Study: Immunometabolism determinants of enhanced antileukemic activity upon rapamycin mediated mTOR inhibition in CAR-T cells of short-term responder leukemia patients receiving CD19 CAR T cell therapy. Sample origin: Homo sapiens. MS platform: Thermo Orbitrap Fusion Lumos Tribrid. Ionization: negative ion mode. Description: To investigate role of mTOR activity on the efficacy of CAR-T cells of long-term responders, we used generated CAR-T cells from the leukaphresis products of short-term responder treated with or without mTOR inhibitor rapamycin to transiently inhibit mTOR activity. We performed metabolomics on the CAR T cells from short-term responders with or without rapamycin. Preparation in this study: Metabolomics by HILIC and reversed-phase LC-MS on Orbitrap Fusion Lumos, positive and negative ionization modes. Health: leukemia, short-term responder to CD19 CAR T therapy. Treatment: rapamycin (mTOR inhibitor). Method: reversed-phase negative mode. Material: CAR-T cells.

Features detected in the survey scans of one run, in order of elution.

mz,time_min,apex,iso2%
255.026,15.98,3.3e5,-
493.049,15.98,2.9e5,-
128.929,15.98,2.8e5,-
117.919,15.98,2.7e5,-
113.926,15.99,4.2e5,-
565.049,15.99,4.1e5,-
523.040,15.99,2.7e5,-
130.929,15.99,2.4e5,-
133.924,16.00,6.1e5,-
186.999,16.00,3.8e5,-
191.014,16.00,3.6e5,-
355.158,16.00,3.4e5,-
146.922,16.00,3.3e5,-
747.044,16.00,2.8e5,-
142.929,16.01,5.3e5,-
609.039,16.01,3.6e5,-
136.892,16.01,2.7e5,-
591.009,16.01,2.5e5,-
537.038,16.01,1.9e5,-
545.043,16.02,2.5e5,-
455.034,16.02,2.4e5,-
127.001,16.04,3.7e5,-
439.380,16.04,2.5e5,-
313.239,16.05,3.0e5,-
639.028,16.05,3.0e5,-
165.019,16.05,2.3e5,-
525.056,16.05,2.2e5,-
621.038,16.05,2.0e5,-
587.036,16.06,3.0e5,-
589.012,16.06,2.5e5,-
132.991,16.06,2.4e5,-
334.977,16.06,2.3e5,-
233.004,16.07,2.7e5,-
176.998,16.08,5.8e5,-
665.042,16.08,3.4e5,-
257.004,16.08,3.2e5,-
571.022,16.08,3.2e5,-
221.004,16.09,3.2e5,-
725.042,16.09,2.9e5,-
219.005,16.09,2.0e5,-
144.992,16.10,6.8e5,-
545.025,16.10,5.9e5,-
205.009,16.10,4.2e5,-
190.994,16.10,3.7e5,-
307.019,16.10,3.2e5,-
295.019,16.10,2.4e5,-
152.997,16.11,5.4e5,-
242.987,16.11,5.3e5,-
305.023,16.11,5.1e5,-
330.982,16.11,3.3e5,-
277.010,16.11,2.7e5,-
591.028,16.11,2.6e5,-
275.012,16.11,2.4e5,-
647.051,16.11,2.3e5,-
317.023,16.13,2.5e5,-
226.995,16.14,6.6e5,-
647.015,16.14,4.4e5,-
615.008,16.14,3.9e5,-
306.982,16.14,3.6e5,-
331.020,16.14,2.9e5,-
508.986,16.14,2.8e5,-
423.027,16.14,2.8e5,-
541.050,16.14,2.8e5,-
132.991,16.14,2.5e5,-
201.077,16.14,2.2e5,-
575.035,16.14,2.2e5,-
209.004,16.14,6.9e5,-
571.041,16.14,2.9e5,-
605.026,16.14,2.7e5,-
633.036,16.16,4.3e5,-
390.984,16.16,2.3e5,-
154.993,16.17,2.9e5,-
641.024,16.17,2.4e5,-
185.003,16.17,2.3e5,-
341.022,16.17,2.3e5,-
625.050,16.17,2.2e5,-
171.007,16.17,2.1e5,-
290.988,16.18,5.3e5,-
433.030,16.18,2.8e5,-
581.044,16.18,2.3e5,-
361.029,16.18,2.1e5,-
649.032,16.20,2.2e5,-
775.038,16.20,1.9e5,-
509.421,16.21,1.9e5,-
259.119,16.24,2.9e5,-
359.998,16.25,1.7e5,-
665.042,16.27,2.7e5,-
725.041,16.29,2.7e5,-
334.977,16.29,2.3e5,-
254.986,16.32,6.2e5,-
519.009,16.32,4.8e5,-
651.027,16.32,3.8e5,-
733.028,16.32,3.7e5,-
607.022,16.32,3.5e5,-
599.015,16.32,3.1e5,-
562.995,16.32,2.5e5,-
216.989,16.32,2.1e5,-
619.021,16.32,4.8e5,-
591.572,16.32,3.2e5,-
715.038,16.32,3.0e5,-
525.037,16.32,2.6e5,-
338.989,16.33,6.7e5,-
571.041,16.33,2.3e5,-
639.028,16.34,2.7e5,-
552.993,16.34,2.3e5,-
536.999,16.35,2.9e5,-
523.040,16.35,2.6e5,-
545.043,16.35,2.6e5,-
221.004,16.35,2.4e5,-
515.034,16.35,2.4e5,-
416.981,16.35,1.9e5,-
359.013,16.36,4.7e5,-
366.983,16.36,4.5e5,-
605.005,16.36,4.1e5,-
743.032,16.36,3.2e5,-
239.060,16.36,2.7e5,-
609.018,16.36,2.7e5,-
521.043,16.36,2.1e5,-
313.079,16.37,5.7e5,-
165.041,16.37,4.6e5,-
655.159,16.37,4.2e5,-
711.027,16.37,3.7e5,-
421.030,16.37,2.4e5,-
541.050,16.37,2.0e5,-
632.999,16.38,2.4e5,-
438.026,16.38,2.1e5,-
341.022,16.38,2.1e5,-
236.979,16.39,2.6e5,-
375.026,16.41,2.1e5,-
309.174,16.43,5.2e5,-
244.985,16.44,3.8e5,-
584.998,16.44,2.4e5,-
589.012,16.46,2.8e5,-
362.989,16.47,4.7e5,-
669.017,16.47,4.0e5,-
591.009,16.47,3.5e5,-
603.009,16.47,3.4e5,-
238.072,16.47,3.2e5,-
697.011,16.47,2.9e5,-
497.421,16.47,2.6e5,-
276.991,16.48,7.0e5,-
294.983,16.48,3.6e5,-
479.410,16.48,2.6e5,-
246.982,16.48,1.9e5,-
208.984,16.49,2.8e5,-
421.030,16.49,2.6e5,-
581.044,16.49,2.3e5,-
395.033,16.49,2.2e5,-
282.981,16.50,4.4e5,-
270.981,16.50,4.1e5,-
508.986,16.50,3.1e5,-
645.019,16.50,2.7e5,-
348.992,16.51,5.9e5,-
422.991,16.52,4.0e5,-
142.993,16.52,2.4e5,-
574.995,16.52,2.3e5,-
511.040,16.53,5.6e5,-
313.010,16.53,5.1e5,-
404.981,16.53,4.6e5,-
514.996,16.53,4.0e5,-
572.998,16.53,3.9e5,-
538.996,16.53,3.6e5,-
599.015,16.53,3.2e5,-
665.005,16.53,2.7e5,-
390.984,16.53,2.7e5,-
410.990,16.54,4.1e5,-
701.022,16.54,3.3e5,-
128.997,16.54,3.2e5,-
245.103,16.54,2.5e5,-
404.999,16.55,5.3e5,-
178.993,16.55,3.0e5,-
212.998,16.55,2.3e5,-
286.976,16.56,6.6e5,-
467.034,16.56,6.4e5,-
345.016,16.56,6.2e5,-
325.010,16.56,6.2e5,-
490.996,16.56,5.8e5,-
577.032,16.56,5.1e5,-
400.987,16.56,4.8e5,-
192.989,16.56,4.6e5,-
581.006,16.56,4.3e5,-
256.985,16.56,4.3e5,-
484.987,16.56,4.1e5,-
559.002,16.56,4.0e5,-
729.017,16.56,3.7e5,-
693.035,16.56,3.6e5,-
579.008,16.56,3.5e5,-
607.022,16.56,3.5e5,-
536.999,16.56,3.4e5,-
605.026,16.56,3.3e5,-
443.033,16.56,2.9e5,-
504.993,16.56,2.8e5,-
285.016,16.56,2.4e5,-
511.002,16.56,5.9e5,-
475.002,16.56,5.4e5,-
512.999,16.56,5.2e5,-
340.985,16.56,4.9e5,-
444.994,16.56,4.7e5,-
492.993,16.56,4.1e5,-
613.012,16.56,3.8e5,-
557.006,16.56,3.7e5,-
356.979,16.56,3.6e5,-
449.043,16.56,3.2e5,-
643.040,16.56,3.0e5,-
434.015,16.56,2.8e5,-
525.055,16.56,2.2e5,-
378.983,16.57,3.4e5,-
464.999,16.58,6.4e5,-
577.011,16.58,4.0e5,-
565.031,16.58,2.1e5,-
398.990,16.59,6.7e5,-
420.993,16.59,5.9e5,-
310.994,16.59,5.7e5,-
388.986,16.59,5.3e5,-
458.990,16.59,5.2e5,-
585.019,16.59,4.9e5,-
266.151,16.59,4.6e5,-
454.996,16.59,4.6e5,-
258.981,16.59,4.5e5,-
146.987,16.59,4.4e5,-
448.987,16.59,4.3e5,-
467.410,16.59,4.1e5,-
293.003,16.59,4.1e5,-
550.995,16.59,4.1e5,-
470.989,16.59,4.0e5,-
589.031,16.59,4.0e5,-
494.990,16.59,4.0e5,-
547.002,16.59,3.7e5,-
426.984,16.59,3.6e5,-
697.011,16.59,3.3e5,-
677.025,16.59,3.0e5,-
162.982,16.59,3.0e5,-
180.989,16.59,2.9e5,-
486.983,16.59,2.8e5,-
334.977,16.59,2.5e5,-
525.037,16.59,2.5e5,-
466.021,16.59,2.3e5,-
292.985,16.60,7.0e5,-
477.018,16.60,6.9e5,-
597.018,16.60,6.9e5,-
493.012,16.60,6.8e5,-
495.028,16.60,6.7e5,-
170.988,16.60,6.6e5,-
525.018,16.60,6.6e5,-
456.993,16.60,6.5e5,-
555.008,16.60,6.4e5,-
266.987,16.60,6.3e5,-
523.002,16.60,5.9e5,-
521.006,16.60,5.8e5,-
477.000,16.60,5.6e5,-
314.988,16.60,5.6e5,-
278.987,16.60,5.3e5,-
595.022,16.60,4.9e5,-
548.999,16.60,4.7e5,-
502.996,16.60,4.5e5,-
364.986,16.60,4.4e5,-
218.988,16.60,4.3e5,-
402.984,16.60,4.1e5,-
571.002,16.60,3.9e5,-
593.025,16.60,3.8e5,-
450.984,16.60,3.7e5,-
412.987,16.60,3.5e5,-
460.987,16.60,3.5e5,-
621.582,16.60,3.0e5,-
530.989,16.60,2.9e5,-
164.997,16.60,2.4e5,-
396.993,16.61,6.8e5,-
312.991,16.61,5.8e5,-
507.009,16.61,5.1e5,-
575.015,16.61,4.6e5,-
526.996,16.61,3.9e5,-
379.156,16.61,3.4e5,-
462.984,16.61,2.8e5,-
427.040,16.61,2.5e5,-
438.983,16.61,2.4e5,-
535.021,16.62,6.8e5,-
312.172,16.62,6.7e5,-
587.014,16.62,5.3e5,-
442.996,16.62,4.7e5,-
194.988,16.62,4.5e5,-
583.002,16.62,4.1e5,-
482.990,16.62,4.0e5,-
524.999,16.62,3.8e5,-
635.016,16.62,3.8e5,-
417.036,16.62,3.7e5,-
617.025,16.62,3.5e5,-
421.029,16.62,3.2e5,-
569.005,16.62,3.1e5,-
392.004,16.62,2.8e5,-
474.984,16.62,2.6e5,-
285.016,16.62,2.2e5,-
497.006,16.63,6.4e5,-
527.015,16.63,5.5e5,-
446.990,16.63,5.3e5,-
541.013,16.63,4.8e5,-
506.990,16.63,3.8e5,-
637.011,16.63,3.7e5,-
416.981,16.63,3.2e5,-
528.993,16.63,3.2e5,-
562.995,16.63,3.0e5,-
509.043,16.63,2.9e5,-
589.012,16.63,2.8e5,-
561.037,16.64,6.3e5,-
375.007,16.64,6.2e5,-
387.007,16.64,6.1e5,-
322.977,16.64,5.5e5,-
130.993,16.64,4.8e5,-
304.985,16.64,4.3e5,-
340.203,16.64,3.5e5,-
393.172,16.64,2.9e5,-
298.994,16.65,6.8e5,-
432.993,16.65,6.6e5,-
563.015,16.65,5.8e5,-
527.034,16.65,5.3e5,-
424.987,16.65,5.1e5,-
516.993,16.65,4.4e5,-
297.153,16.65,4.2e5,-
328.986,16.65,3.8e5,-
551.015,16.65,3.6e5,-
441.036,16.65,3.4e5,-
493.049,16.65,3.1e5,-
372.974,16.65,3.0e5,-
761.022,16.65,3.0e5,-
689.024,16.65,2.9e5,-
463.040,16.65,2.9e5,-
715.038,16.65,2.8e5,-
515.033,16.65,2.6e5,-
525.056,16.65,2.5e5,-
657.019,16.65,2.4e5,-
545.043,16.65,2.4e5,-
571.041,16.65,2.3e5,-
553.031,16.65,2.2e5,-
414.984,16.66,3.9e5,-
523.040,16.66,2.5e5,-
553.012,16.68,6.2e5,-
543.046,16.68,4.6e5,-
540.993,16.68,4.0e5,-
573.019,16.68,3.9e5,-
409.030,16.68,3.1e5,-
392.981,16.68,2.9e5,-
729.017,16.68,2.3e5,-
129.976,16.68,2.3e5,-
318.982,16.69,7.1e5,-
579.027,16.69,7.1e5,-
565.011,16.69,6.6e5,-
483.045,16.69,5.8e5,-
517.031,16.69,5.6e5,-
360.992,16.69,5.2e5,-
629.024,16.69,5.0e5,-
342.983,16.69,4.3e5,-
368.981,16.69,3.3e5,-
496.987,16.69,3.1e5,-
480.993,16.70,5.3e5,-
452.923,16.70,4.6e5,-
518.989,16.70,4.2e5,-
679.021,16.70,3.9e5,-
212.998,16.70,2.4e5,-
390.984,16.70,2.1e5,-
434.990,16.71,5.8e5,-
391.020,16.71,3.4e5,-
320.980,16.71,3.2e5,-
569.024,16.72,6.5e5,-
609.018,16.72,2.8e5,-
478.996,16.73,5.8e5,-
545.005,16.73,4.8e5,-
259.119,16.73,3.7e5,-
593.044,16.73,3.3e5,-
571.022,16.73,3.2e5,-
525.037,16.73,2.9e5,-
465.055,16.73,2.8e5,-
615.046,16.73,2.7e5,-
131.035,16.73,2.7e5,-
180.989,16.73,2.4e5,-
552.993,16.73,2.1e5,-
436.987,16.74,6.8e5,-
543.009,16.74,5.5e5,-
344.979,16.74,5.3e5,-
611.034,16.74,4.3e5,-
383.189,16.74,4.2e5,-
593.005,16.74,3.7e5,-
520.910,16.74,3.1e5,-
627.029,16.74,3.1e5,-
605.026,16.74,2.8e5,-
609.038,16.74,2.7e5,-
503.034,16.74,2.6e5,-
462.984,16.74,2.3e5,-
547.058,16.74,2.2e5,-
180.973,16.75,6.8e5,-
560.999,16.75,3.6e5,-
599.035,16.75,3.4e5,-
372.992,16.76,6.0e5,-
639.028,16.76,3.4e5,-
643.040,16.76,2.9e5,-
117.019,16.76,2.7e5,-
297.017,16.76,2.0e5,-
452.999,16.77,6.3e5,-
227.054,16.77,3.2e5,-
493.426,16.77,3.1e5,-
208.984,16.77,2.7e5,-
573.037,16.77,2.6e5,-
